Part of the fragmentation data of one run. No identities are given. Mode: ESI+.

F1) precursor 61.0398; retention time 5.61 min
mass/charge | Intensity
:--- | :---
61.0286 | 52
61.0398 | 100
61.0479 | 69
61.0649 | 10
61.0780 | 3
61.0843 | 11

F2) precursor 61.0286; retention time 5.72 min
mass/charge | Intensity
:--- | :---
61.0286 | 45
61.0398 | 100
61.0479 | 59
61.0650 | 8
61.0780 | 2
61.0843 | 9

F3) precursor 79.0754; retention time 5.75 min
mass/charge | Intensity
:--- | :---
61.0108 | 37
62.0186 | 8
62.9901 | 4
63.9979 | 100

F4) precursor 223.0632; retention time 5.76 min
mass/charge | Intensity
:--- | :---
71.0858 | 6
89.0597 | 7
95.0854 | 7
97.1011 | 5
105.0700 | 5
121.0646 | 7
121.1011 | 9
135.1168 | 7
149.0233 | 11
149.0964 | 8
163.1481 | 10
167.1067 | 7
185.0379 | 5
195.0139 | 11
205.1585 | 8
207.0317 | 8
210.2450 | 5
223.0640 | 100

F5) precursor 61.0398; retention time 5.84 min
mass/charge | Intensity
:--- | :---
61.0286 | 51
61.0398 | 100
61.0479 | 66
61.0649 | 9
61.0780 | 2
61.0843 | 9

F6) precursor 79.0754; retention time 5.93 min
mass/charge | Intensity
:--- | :---
61.0108 | 34
62.0186 | 8
62.9901 | 3
63.9979 | 100

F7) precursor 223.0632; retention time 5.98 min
mass/charge | Intensity
:--- | :---
73.0286 | 4
91.0574 | 7
94.0039 | 4
103.9719 | 4
112.0559 | 5
135.1169 | 5
149.0234 | 9
149.0960 | 5
163.1113 | 4
181.1223 | 5
195.0803 | 5
205.1592 | 6
205.1949 | 5
207.0328 | 9
208.9563 | 4
212.0609 | 5
223.0638 | 100

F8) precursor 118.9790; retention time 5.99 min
mass/charge | Intensity
:--- | :---
56.9424 | 3
72.9371 | 6
90.9476 | 8
91.0543 | 100
104.9635 | 9
108.9585 | 3

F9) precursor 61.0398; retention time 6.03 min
mass/charge | Intensity
:--- | :---
58.8952 | 1
61.0398 | 100

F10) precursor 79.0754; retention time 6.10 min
mass/charge | Intensity
:--- | :---
61.0108 | 34
62.0186 | 8
62.9900 | 4
63.9978 | 100

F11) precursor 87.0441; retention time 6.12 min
mass/charge | Intensity
:--- | :---
59.0492 | 2
69.0336 | 2
69.0699 | 2
70.0370 | 2
70.0650 | 1
87.0441 | 100

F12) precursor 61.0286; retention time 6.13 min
mass/charge | Intensity
:--- | :---
61.0286 | 48
61.0398 | 100
61.0479 | 65
61.0649 | 9
61.0779 | 3
61.0843 | 8

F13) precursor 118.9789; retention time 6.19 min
mass/charge | Intensity
:--- | :---
72.9372 | 5
90.9476 | 9
91.0543 | 100
104.9635 | 12
108.9583 | 5

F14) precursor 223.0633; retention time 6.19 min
mass/charge | Intensity
:--- | :---
73.0285 | 4
81.0698 | 6
95.0854 | 6
107.0488 | 4
120.9361 | 4
121.1012 | 7
125.0589 | 4
127.8687 | 3
131.0852 | 4
135.0800 | 5
149.0235 | 5
195.0800 | 4
204.2045 | 5
205.1218 | 4
207.0322 | 7
212.8284 | 4
223.0640 | 100

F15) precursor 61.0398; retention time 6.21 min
mass/charge | Intensity
:--- | :---
61.0286 | 47
61.0398 | 100
61.0479 | 69
61.0649 | 10
61.0780 | 4
61.0843 | 10

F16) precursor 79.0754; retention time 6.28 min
mass/charge | Intensity
:--- | :---
61.0108 | 36
62.0186 | 8
62.9901 | 4
63.9979 | 100

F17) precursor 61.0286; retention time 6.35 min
mass/charge | Intensity
:--- | :---
50.9560 | 2
61.0286 | 100

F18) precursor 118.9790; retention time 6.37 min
mass/charge | Intensity
:--- | :---
56.9424 | 4
72.9372 | 3
90.9478 | 9
91.0543 | 100
104.9635 | 11
108.9582 | 4

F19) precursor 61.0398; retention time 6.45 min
mass/charge | Intensity
:--- | :---
61.0286 | 46
61.0399 | 100
61.0479 | 65
61.0650 | 10
61.0781 | 2
61.0843 | 11

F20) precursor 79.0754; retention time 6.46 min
mass/charge | Intensity
:--- | :---
61.0108 | 35
62.0186 | 8
62.9900 | 4
63.9979 | 100

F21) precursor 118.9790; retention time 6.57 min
mass/charge | Intensity
:--- | :---
72.9372 | 6
90.9477 | 9
91.0543 | 100
104.9634 | 7
108.9582 | 3

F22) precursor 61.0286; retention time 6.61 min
mass/charge | Intensity
:--- | :---
61.0286 | 46
61.0398 | 100
61.0479 | 58
61.0650 | 9
61.0780 | 2
61.0843 | 8

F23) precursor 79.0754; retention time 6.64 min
mass/charge | Intensity
:--- | :---
61.0108 | 35
62.0186 | 8
62.9900 | 3
63.9979 | 100

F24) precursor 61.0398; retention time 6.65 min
mass/charge | Intensity
:--- | :---
61.0286 | 49
61.0398 | 100
61.0479 | 60
61.0649 | 9
61.0780 | 3
61.0843 | 10

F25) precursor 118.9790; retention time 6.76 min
mass/charge | Intensity
:--- | :---
72.9372 | 4
90.9477 | 9
91.0543 | 100
104.9634 | 9

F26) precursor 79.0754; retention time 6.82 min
mass/charge | Intensity
:--- | :---
61.0108 | 35
62.0186 | 8
62.9901 | 3
63.9979 | 100

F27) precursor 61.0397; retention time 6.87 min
mass/charge | Intensity
:--- | :---
61.0286 | 51
61.0398 | 100
61.0415 | 14
61.0479 | 64
61.0649 | 10
61.0779 | 3
61.0843 | 10

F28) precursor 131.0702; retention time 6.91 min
mass/charge | Intensity
:--- | :---
65.9241 | 24
68.9427 | 34
88.0757 | 55
91.0543 | 68
103.0541 | 53
113.0708 | 27
131.0690 | 100

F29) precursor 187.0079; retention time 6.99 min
mass/charge | Intensity
:--- | :---
88.0216 | 5
109.1012 | 5
116.9662 | 14
130.9819 | 11
131.9533 | 4
144.9975 | 54
154.9819 | 8
159.0132 | 4
159.0701 | 8
159.9844 | 4
172.9925 | 100
187.0082 | 10

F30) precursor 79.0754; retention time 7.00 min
mass/charge | Intensity
:--- | :---
61.0108 | 38
62.0186 | 8
62.9900 | 3
63.9979 | 100

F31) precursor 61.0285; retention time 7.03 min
mass/charge | Intensity
:--- | :---
60.0454 | 1
61.0286 | 49
61.0399 | 100
61.0479 | 66
61.0649 | 9
61.0779 | 3
61.0843 | 10

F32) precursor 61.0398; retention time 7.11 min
mass/charge | Intensity
:--- | :---
55.9350 | 1
61.0399 | 100

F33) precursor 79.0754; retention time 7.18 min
mass/charge | Intensity
:--- | :---
61.0108 | 36
62.0186 | 9
62.9901 | 4
63.9979 | 100

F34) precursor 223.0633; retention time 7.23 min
mass/charge | Intensity
:--- | :---
69.0699 | 4
81.0698 | 5
93.0700 | 6
95.0856 | 5
109.0650 | 4
109.1013 | 6
121.0649 | 4
149.0230 | 6
149.1323 | 5
163.1482 | 6
167.0853 | 10
195.0123 | 4
205.1217 | 5
207.0321 | 8
223.0640 | 100

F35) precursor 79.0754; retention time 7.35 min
mass/charge | Intensity
:--- | :---
61.0108 | 36
62.0186 | 8
62.9901 | 3
63.9979 | 100

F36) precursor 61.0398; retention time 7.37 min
mass/charge | Intensity
:--- | :---
55.0189 | 1
57.0219 | 1
61.0399 | 100

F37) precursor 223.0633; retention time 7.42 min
mass/charge | Intensity
:--- | :---
53.0267 | 5
53.9140 | 5
56.8900 | 4
69.0699 | 6
73.0284 | 5
81.0701 | 5
95.0855 | 8
97.0650 | 5
109.1016 | 5
121.1012 | 7
125.0965 | 5
135.1168 | 6
149.0962 | 9
163.1483 | 9
167.1062 | 4
176.9717 | 6
195.0804 | 5
195.2260 | 4
199.1069 | 4
205.1587 | 8
207.0319 | 10
223.0639 | 100

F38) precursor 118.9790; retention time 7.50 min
mass/charge | Intensity
:--- | :---
72.9372 | 4
90.9478 | 8
91.0543 | 100
104.9634 | 10

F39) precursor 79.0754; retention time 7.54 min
mass/charge | Intensity
:--- | :---
61.0108 | 36
62.0186 | 8
62.9901 | 3
63.9979 | 100

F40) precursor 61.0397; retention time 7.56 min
mass/charge | Intensity
:--- | :---
61.0286 | 48
61.0398 | 100
61.0416 | 14
61.0479 | 78
61.0649 | 13
61.0780 | 3
61.0843 | 12

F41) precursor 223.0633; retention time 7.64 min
mass/charge | Intensity
:--- | :---
57.0423 | 4
81.0697 | 4
82.0552 | 4
97.0650 | 7
107.0853 | 5
109.1015 | 6
121.1014 | 8
149.0236 | 5
149.1041 | 4
163.1483 | 8
176.9715 | 6
177.1277 | 5
195.0144 | 8
207.0328 | 8
217.9870 | 4
223.0639 | 100

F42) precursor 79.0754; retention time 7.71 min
mass/charge | Intensity
:--- | :---
61.0108 | 36
62.0186 | 7
62.9901 | 3
63.9979 | 100

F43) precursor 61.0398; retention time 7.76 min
mass/charge | Intensity
:--- | :---
59.9427 | 1
61.0286 | 44
61.0399 | 100
61.0479 | 69
61.0649 | 11
61.0780 | 3
61.0843 | 12

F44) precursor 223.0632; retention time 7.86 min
mass/charge | Intensity
:--- | :---
57.0336 | 5
74.0286 | 5
74.0898 | 4
95.0854 | 9
107.0855 | 8
121.0648 | 6
121.1013 | 10
147.0080 | 5
147.1569 | 6
149.0229 | 9
149.0962 | 6
149.1324 | 5
175.1249 | 6
176.9718 | 6
195.0136 | 6
195.0805 | 6
197.8694 | 5
205.1590 | 7
207.0326 | 6
223.0641 | 100

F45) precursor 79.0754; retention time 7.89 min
mass/charge | Intensity
:--- | :---
61.0108 | 35
62.0186 | 7
62.9900 | 4
63.9979 | 100

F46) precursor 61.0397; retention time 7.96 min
mass/charge | Intensity
:--- | :---
61.0286 | 43
61.0398 | 100
61.0415 | 14
61.0479 | 70
61.0649 | 12
61.0780 | 3
61.0843 | 10

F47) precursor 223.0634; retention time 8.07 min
mass/charge | Intensity
:--- | :---
67.0543 | 4
69.0699 | 4
72.8968 | 3
81.0699 | 5
81.8777 | 4
83.9739 | 4
95.0856 | 9
97.0647 | 5
107.0855 | 6
121.1011 | 7
135.0803 | 4
135.1169 | 7
144.0444 | 13
149.0234 | 6
176.0705 | 10
186.1452 | 4
195.0139 | 5
195.0803 | 6
205.1589 | 5
223.0638 | 100

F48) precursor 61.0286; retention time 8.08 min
mass/charge | Intensity
:--- | :---
61.0286 | 35
61.0398 | 100
61.0479 | 59
61.0650 | 15
61.0779 | 3
61.0843 | 11

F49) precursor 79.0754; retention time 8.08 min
mass/charge | Intensity
:--- | :---
61.0108 | 36
62.0186 | 8
62.9901 | 3
63.9979 | 100

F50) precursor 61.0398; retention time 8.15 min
mass/charge | Intensity
:--- | :---
61.0286 | 37
61.0398 | 100
61.0479 | 62
61.0649 | 15
61.0780 | 3
61.0843 | 10

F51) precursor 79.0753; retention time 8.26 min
mass/charge | Intensity
:--- | :---
61.0108 | 34
62.0186 | 8
62.9900 | 4
63.9979 | 100

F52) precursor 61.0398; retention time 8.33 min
mass/charge | Intensity
:--- | :---
61.0286 | 38
61.0398 | 100
61.0479 | 62
61.0649 | 17
61.0781 | 4
61.0843 | 12

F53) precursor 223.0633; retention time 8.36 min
mass/charge | Intensity
:--- | :---
57.0701 | 6
59.9391 | 4
88.9128 | 5
89.0598 | 6
95.0856 | 7
97.0650 | 8
147.1171 | 5
149.0233 | 6
149.1320 | 6
167.0854 | 9
176.9718 | 7
177.9326 | 5
194.9825 | 6
195.0803 | 5
199.7713 | 4
205.1956 | 5
207.0319 | 5
210.0096 | 8
217.8436 | 5
223.0638 | 100

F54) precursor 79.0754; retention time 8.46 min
mass/charge | Intensity
:--- | :---
61.0108 | 36
62.0186 | 8
62.9901 | 4
63.9979 | 100

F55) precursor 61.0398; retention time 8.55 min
mass/charge | Intensity
:--- | :---
61.0286 | 35
61.0399 | 100
61.0479 | 65
61.0650 | 24
61.0781 | 4
61.0843 | 14

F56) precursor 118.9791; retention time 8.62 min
mass/charge | Intensity
:--- | :---
72.9372 | 3
90.9478 | 7
91.0544 | 100
104.9635 | 14
108.9585 | 3

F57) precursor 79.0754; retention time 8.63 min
mass/charge | Intensity
:--- | :---
61.0108 | 35
62.0187 | 8
62.9901 | 4
63.9979 | 100

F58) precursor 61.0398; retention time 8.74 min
mass/charge | Intensity
:--- | :---
56.0212 | 1
61.0398 | 100

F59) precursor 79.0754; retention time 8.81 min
mass/charge | Intensity
:--- | :---
61.0108 | 35
62.0186 | 8
62.9900 | 3
63.9979 | 100

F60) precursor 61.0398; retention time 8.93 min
mass/charge | Intensity
:--- | :---
61.0286 | 34
61.0399 | 100
61.0415 | 14
61.0479 | 77
61.0649 | 31
61.0780 | 4
61.0843 | 17

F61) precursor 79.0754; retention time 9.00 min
mass/charge | Intensity
:--- | :---
61.0108 | 35
62.0186 | 8
62.9901 | 4
63.9979 | 100

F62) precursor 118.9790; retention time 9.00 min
mass/charge | Intensity
:--- | :---
90.9478 | 6
91.0543 | 100
102.9477 | 3
104.9634 | 9
108.9584 | 5

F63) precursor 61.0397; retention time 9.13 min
mass/charge | Intensity
:--- | :---
61.0286 | 31
61.0399 | 100
61.0416 | 13
61.0479 | 80
61.0650 | 39
61.0779 | 6
61.0843 | 18

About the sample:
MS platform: Q Exactive HF
Method: LC-HRMS Q Exactive HF, positive mode
Extract: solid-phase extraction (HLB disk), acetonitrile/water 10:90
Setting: river, Luxembourg monitoring
Material: river surface water
Dataset: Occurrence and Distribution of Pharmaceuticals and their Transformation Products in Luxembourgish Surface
